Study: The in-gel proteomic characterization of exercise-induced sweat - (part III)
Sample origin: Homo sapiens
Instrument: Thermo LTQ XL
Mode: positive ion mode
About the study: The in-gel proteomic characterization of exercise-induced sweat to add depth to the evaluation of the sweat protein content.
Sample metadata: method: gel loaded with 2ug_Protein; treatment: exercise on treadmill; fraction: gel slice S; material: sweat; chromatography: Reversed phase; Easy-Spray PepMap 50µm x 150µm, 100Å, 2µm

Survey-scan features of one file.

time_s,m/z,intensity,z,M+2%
2314,967.659,8.2e3,-,-
2314,970.661,7.0e3,-,-
2314,369.121,5.0e3,-,-
2314,400.090,4.4e3,-,-
2323,970.859,8.9e3,-,-
2323,1169.549,8.8e3,-,-
2323,958.253,6.5e3,-,-
2331,965.657,5.6e3,-,-
2339,968.256,8.1e3,-,-
2345,502.250,1.4e4,-,-
2345,880.310,1.3e4,-,-
2345,602.321,1.3e4,-,-
2345,835.300,1.2e4,-,-
2345,852.273,1.2e4,-,-
2345,843.322,7.0e3,-,-
2345,509.204,3.8e3,-,-
2359,437.287,1.0e4,-,-
2359,850.447,8.0e3,-,-
2359,417.160,5.6e3,-,-
2366,725.129,1.3e4,-,-
2366,755.947,1.3e4,-,-
2366,1192.573,1.1e4,-,-
2366,938.492,1.1e4,-,-
2366,590.324,1.0e4,-,-
2366,968.056,9.8e3,-,-
2374,1205.076,1.3e4,-,-
2374,1016.540,1.3e4,-,-
2374,894.131,1.3e4,-,-
2374,994.661,1.0e4,-,-
2374,729.195,8.0e3,-,-
2382,619.271,9.9e3,-,-
2382,576.299,8.5e3,-,-
2382,1119.252,8.4e3,3,-
2389,489.054,6.3e3,-,-
2397,911.244,1.1e4,-,-
2397,1324.687,1.1e4,-,-
2405,833.414,1.2e4,-,-
2405,1201.820,8.7e3,-,-
2405,418.994,7.5e3,-,-
2405,993.526,6.7e3,-,-
2405,944.682,6.6e3,-,-
2405,801.761,6.4e3,-,-
2405,601.849,5.5e3,-,-
2414,892.431,6.3e3,-,-
2421,853.458,8.1e3,-,-
2421,451.087,7.1e3,-,-
2421,1039.000,7.0e3,-,-
2429,1037.876,1.4e4,3,-
2429,890.861,8.2e3,-,-
2437,886.998,1.2e4,1,-
2437,773.946,1.0e4,-,-
2437,1108.590,9.4e3,-,-
2445,662.334,1.1e4,2,-
2445,890.931,8.2e3,-,-
2445,1001.033,7.7e3,-,-
2445,1041.168,6.5e3,-,-
2445,661.361,5.9e3,-,-
2445,658.391,5.5e3,-,-
2445,1138.038,4.9e3,-,-
2445,1300.758,3.5e3,-,-
2453,903.628,1.4e4,-,-
2453,753.358,1.3e4,-,-
2453,715.446,9.2e3,-,-
2453,848.958,6.5e3,-,-
2453,1521.790,6.2e3,-,-
2453,668.756,4.9e3,-,-
2462,781.455,6.7e3,-,-
2462,766.399,4.8e3,-,-
2478,1017.540,5.4e3,-,-
2486,999.528,1.1e4,3,-
2486,994.860,8.7e3,-,-
2494,991.472,1.2e4,-,-
2494,1090.260,8.7e3,-,-
2494,489.054,6.2e3,-,-
2494,842.691,5.9e3,-,-
2494,393.297,5.6e3,-,-
2494,515.280,5.0e3,-,-
2502,505.102,5.1e3,-,-
2511,1198.065,1.2e4,2,-
2511,1038.204,6.1e3,3,-
2519,361.024,7.8e3,-,-
2519,366.139,7.3e3,-,-
2519,939.825,5.4e3,-,-
2519,369.121,5.1e3,-,-
2519,593.154,3.5e3,-,-
2528,657.233,6.5e3,-,-
2536,1403.832,9.1e3,-,-
2536,605.808,7.5e3,-,-
2536,715.446,6.3e3,-,-
2545,1404.035,6.5e3,-,-
2545,1330.606,6.4e3,-,-
2545,1407.032,4.7e3,-,-
2553,446.119,5.2e3,-,-
2553,813.089,3.7e3,-,-
2570,1064.504,1.4e4,-,-
2570,914.878,1.3e4,-,-
2577,803.277,1.4e4,-,-
2577,1134.585,1.3e4,-,-
2577,432.884,5.5e3,-,-
2586,515.281,9.3e3,-,-
2586,1404.234,7.1e3,-,-
2586,1291.671,6.6e3,2,-
2586,910.867,5.8e3,-,-
2586,1134.330,4.4e3,-,-
2594,919.981,5.6e3,-,-
2594,400.984,3.0e3,-,-
2611,1171.595,1.4e4,-,-
2619,907.467,1.4e4,-,-
2627,1038.510,7.2e3,-,-
2627,1087.571,5.7e3,-,-
2636,803.704,1.2e4,-,-
2644,940.153,1.1e4,3,-
2644,964.695,1.1e4,-,-
2644,1119.579,7.4e3,-,-
2644,519.137,5.7e3,-,-
2651,1142.337,1.2e4,-,-
2660,1172.264,1.2e4,-,-
2676,1104.770,1.4e4,-,-
2676,1008.039,1.4e4,-,-
2676,918.806,1.3e4,-,-
2676,917.141,1.3e4,-,-
2676,1140.588,1.1e4,-,-
2676,1148.095,1.1e4,-,-
2683,858.182,1.3e4,-,-
2683,971.273,1.3e4,-,-
2683,1167.609,1.3e4,-,-
2683,929.477,1.1e4,-,-
2683,883.451,1.1e4,-,-
2690,1175.862,9.7e3,-,-
2697,1220.279,1.3e4,3,-
2697,967.525,1.3e4,-,-
2697,919.481,1.1e4,3,-
2706,889.265,1.2e4,-,-
2714,1070.559,1.4e4,-,-
2714,850.439,1.1e4,-,-
2714,958.293,7.7e3,-,-
2731,929.152,1.4e4,2,-
2731,937.887,1.3e4,-,-
2731,1130.580,1.2e4,-,-
2731,938.291,1.0e4,-,-
2748,1002.530,1.2e4,-,-
2756,1121.374,1.4e4,-,-
2756,1119.976,9.6e3,-,-
2764,1135.986,8.2e3,-,-
2773,1136.589,1.1e4,-,-
2773,792.983,8.1e3,-,-
2781,1122.176,1.3e4,-,-
2781,1205.369,1.2e4,-,-
2781,577.125,6.2e3,-,-
2789,1205.620,1.0e4,-,-
2789,944.298,9.5e3,-,-
2789,1034.539,9.2e3,-,-
2789,859.184,8.1e3,-,-
2797,1060.548,1.3e4,-,-
2797,1243.651,6.0e3,-,-
2805,919.477,1.0e4,-,-
2805,1268.653,9.4e3,-,-
2805,1108.368,9.2e3,-,-
2805,1018.324,9.2e3,-,-
2805,888.864,9.0e3,-,-
2805,1291.628,8.9e3,-,-
2805,940.487,7.8e3,-,-
2805,1127.813,7.6e3,-,-
2813,1047.948,1.4e4,-,-
2813,1129.581,9.8e3,-,-
2813,949.822,9.1e3,-,-
2813,1202.373,6.9e3,-,-
2821,1179.862,1.4e4,-,-
2821,1038.542,1.3e4,-,-
2821,1158.104,1.1e4,-,-
2821,1104.569,1.1e4,-,-
2821,361.024,8.8e3,-,-
2821,1051.150,8.7e3,-,-
2821,937.890,8.6e3,-,-
2830,1395.970,1.2e4,-,-
2830,891.230,1.0e4,-,-
2830,929.480,1.0e4,-,-
2830,1065.084,7.4e3,-,-
2830,1096.077,6.8e3,-,-
2838,1392.224,1.1e4,-,-
2838,927.584,6.1e3,-,-
2846,1397.217,1.0e4,-,-
2846,944.089,9.0e3,-,-
2846,1045.562,6.1e3,-,-
2846,798.836,5.5e3,-,-
2854,937.092,1.2e4,-,-
2854,934.141,1.1e4,2,-
2854,933.976,1.1e4,-,-
2854,961.093,8.8e3,-,-
2854,1108.572,8.8e3,-,-
2854,1108.169,7.8e3,-,-
2854,519.137,5.2e3,-,-
2862,1015.525,1.4e4,1,-
2862,1061.950,9.7e3,-,-
2862,431.084,9.3e3,-,-
2862,1000.032,8.4e3,-,-
2862,1387.720,8.4e3,-,-
2862,1120.970,8.2e3,-,-
2862,931.811,7.6e3,-,-
2862,998.715,6.0e3,-,-
2870,923.977,6.5e3,-,-
2870,1134.085,4.2e3,-,-
2878,1121.374,8.5e3,1,-
2878,1268.904,8.2e3,-,-
2878,926.682,7.3e3,-,-
2878,1172.362,5.0e3,-,-
2887,860.209,5.8e3,-,-
2887,1121.169,5.7e3,-,-
2895,1151.897,1.1e4,-,-
2895,1151.095,1.1e4,-,-
2895,1117.773,1.1e4,-,-
2895,1151.296,1.0e4,-,-
2895,1151.698,1.0e4,-,-
2895,1136.385,7.3e3,-,-
2895,657.232,5.5e3,-,-
2903,1109.174,1.4e4,-,-
2903,1049.950,1.1e4,-,-
2903,918.304,7.8e3,-,-
2903,1115.369,7.7e3,-,-
2903,1004.543,7.2e3,-,-
2903,1060.552,6.8e3,-,-
2903,967.273,3.7e3,-,-
2903,929.147,3.7e3,-,-
2912,1027.210,1.4e4,-,-
2912,1124.180,1.1e4,-,-
2912,1124.779,6.0e3,-,-
2920,1104.166,1.4e4,-,-
2920,1104.368,1.3e4,-,-
2920,1136.186,1.2e4,-,-
2920,1103.166,1.2e4,-,-
2920,1108.974,6.6e3,-,-
2920,1034.340,6.4e3,-,-
2920,417.032,5.0e3,-,-
2920,664.340,3.4e3,-,-
2928,857.412,1.2e4,-,-
2928,860.010,9.2e3,-,-
2928,917.807,4.8e3,-,-
2936,418.994,6.9e3,-,-
2936,887.458,5.8e3,-,-
2936,733.896,3.1e3,-,-
2944,1038.341,5.2e3,-,-
2944,1201.121,5.0e3,-,-
2944,1038.143,4.4e3,-,-
2953,1330.188,6.6e3,-,-
2961,1027.539,4.9e3,-,-
2961,835.443,3.8e3,-,-
2961,400.984,3.5e3,-,-
2969,832.093,3.0e3,-,-
2978,887.128,4.4e3,-,-
2978,901.865,4.3e3,-,-
2978,831.426,3.2e3,-,-
2978,432.083,1.8e3,-,-
2994,1210.620,8.2e3,-,-
2994,416.035,6.6e3,-,-
2994,447.115,3.3e3,-,-
3003,432.884,4.4e3,-,-
3003,413.265,2.2e3,-,-
3011,428.890,3.7e3,-,-
3011,901.663,2.8e3,-,-
3011,434.881,1.8e3,-,-
3027,923.689,2.5e3,-,-
3036,483.933,2.4e3,-,-
3052,1159.545,8.2e3,-,-
3052,672.940,6.7e3,-,-
3052,785.263,6.5e3,-,-
3052,673.083,6.4e3,-,-
3052,1041.540,5.9e3,-,-
3052,715.386,4.2e3,-,-
3052,373.098,2.2e3,-,-
3066,1114.381,4.6e3,-,-
3066,920.145,3.2e3,-,-
3066,1061.157,2.3e3,-,-
3066,520.138,2.2e3,-,-
3070,490.055,3.1e3,-,-
3078,777.836,1.8e3,-,-
3086,507.072,3.2e3,-,-
3086,785.433,3.0e3,-,-
3091,372.100,3.6e3,-,-
3099,1166.597,1.4e4,-,-
3099,1166.848,1.3e4,-,-
3099,360.027,9.1e3,-,-
3099,1038.865,6.0e3,-,-
3099,908.472,5.6e3,-,-
3099,933.479,5.0e3,-,-
3099,933.681,4.5e3,-,-
3099,1051.378,4.1e3,-,-
3108,907.309,1.0e4,-,-
3108,1167.099,8.9e3,-,-
3108,1039.088,6.3e3,-,-
3108,907.864,4.7e3,-,-
3114,1037.421,1.3e4,-,-
3114,357.066,1.1e4,-,-
3114,1168.846,5.8e3,-,-
3114,975.994,5.3e3,-,-
3114,837.671,4.2e3,-,-
3114,1039.306,4.0e3,-,-
3114,933.779,3.7e3,-,-
3114,1186.856,3.0e3,-,-
3118,1167.225,8.8e3,-,-
3118,973.421,2.9e3,-,-
3118,367.992,2.7e3,-,-
3124,1166.473,9.5e3,2,-
3124,973.852,5.7e3,-,-
3124,447.115,3.0e3,-,-
3131,909.665,4.7e3,-,-
3134,1036.864,7.6e3,3,-
3134,1037.756,5.8e3,-,-
3134,974.066,4.9e3,-,-
3134,933.980,3.5e3,-,-
3135,930.483,1.1e4,-,-
3135,1036.977,1.1e4,-,-
3135,1037.643,1.0e4,-,-
3135,1166.346,5.4e3,1,-
3135,976.280,4.8e3,-,-
3139,856.809,5.4e3,-,-
3142,371.315,9.0e3,-,-
3142,1300.620,7.5e3,-,-
3142,974.571,6.2e3,-,-
3146,908.728,2.9e3,-,-
3151,1037.310,1.3e4,-,-
3153,852.812,5.4e3,-,-
3153,1302.542,4.9e3,-,-
3153,1138.162,4.0e3,-,-
3153,908.467,3.7e3,-,-
3158,1209.363,4.4e3,-,-
3170,1537.821,7.1e3,-,-
3170,1695.814,6.9e3,-,-
3170,901.928,5.3e3,-,-
3170,1540.545,4.5e3,-,-
3170,483.932,4.0e3,-,-
3170,852.996,2.8e3,-,-
3175,1412.256,5.5e3,-,-
3175,1411.006,5.3e3,-,-
3175,908.600,5.0e3,-,-
3184,909.667,9.7e3,-,-
3184,1536.640,3.7e3,-,-
3184,804.644,3.1e3,-,-
3190,974.641,9.3e3,-,-
3199,1539.005,5.6e3,-,-
3199,1116.379,3.9e3,-,-
3204,1539.187,1.0e4,-,-
3204,1694.907,3.4e3,-,-
3204,908.865,3.4e3,-,-
3204,689.668,3.2e3,-,-
3212,1537.734,5.4e3,-,-
3220,689.095,7.3e3,-,-
3220,367.992,3.5e3,-,-
3228,1541.378,6.0e3,-,-
3228,1691.108,5.9e3,-,-
3228,446.119,4.9e3,-,-
3236,689.525,8.5e3,-,-
3236,803.777,8.2e3,-,-
3236,688.951,3.3e3,-,-
3240,1521.698,2.6e3,-,-
3248,372.099,3.3e3,-,-
3256,1537.371,7.4e3,-,-
3260,446.145,9.1e3,-,-
3260,456.139,6.5e3,-,-
3260,1409.340,3.6e3,-,-
3267,504.106,8.2e3,-,-
3267,1210.509,5.1e3,-,-
3267,1301.162,3.2e3,-,-
3275,1535.914,7.0e3,-,-
3275,1048.307,4.3e3,-,-
3275,447.115,3.9e3,-,-
3283,1537.918,6.8e3,-,-
3283,582.119,4.1e3,-,-
3289,1538.642,6.5e3,-,-
3289,1539.098,4.8e3,-,-
3294,1167.224,6.0e3,-,-
3299,578.125,3.4e3,-,-
3299,1166.345,3.0e3,-,-
3299,1303.316,2.9e3,-,-
3302,1538.913,6.2e3,-,-
3302,973.498,5.2e3,-,-
3309,1166.599,6.6e3,-,-
3309,651.142,2.2e3,-,-
3314,1541.467,5.5e3,-,-
3314,924.978,5.2e3,-,-
3314,1304.476,3.9e3,-,-
3319,1544.017,4.3e3,-,-
3326,689.668,6.8e3,-,-
3326,1541.733,5.4e3,-,-
3330,1208.580,2.7e3,-,-
3335,925.479,2.5e3,-,-
3341,1113.777,4.4e3,-,-
3349,1691.605,6.7e3,-,-
3356,909.731,3.9e3,-,-
3356,428.889,3.1e3,-,-
3356,908.532,2.5e3,-,-
3372,964.932,6.0e3,-,-
3372,404.239,2.8e3,-,-
3375,393.296,5.7e3,-,-
3375,924.981,4.5e3,-,-
3380,1116.378,5.8e3,-,-
3380,1547.830,5.4e3,-,-
3380,1540.374,3.2e3,-,-
3387,964.531,1.2e4,-,-
3387,1113.180,1.0e4,-,-
3393,689.095,1.1e4,-,-
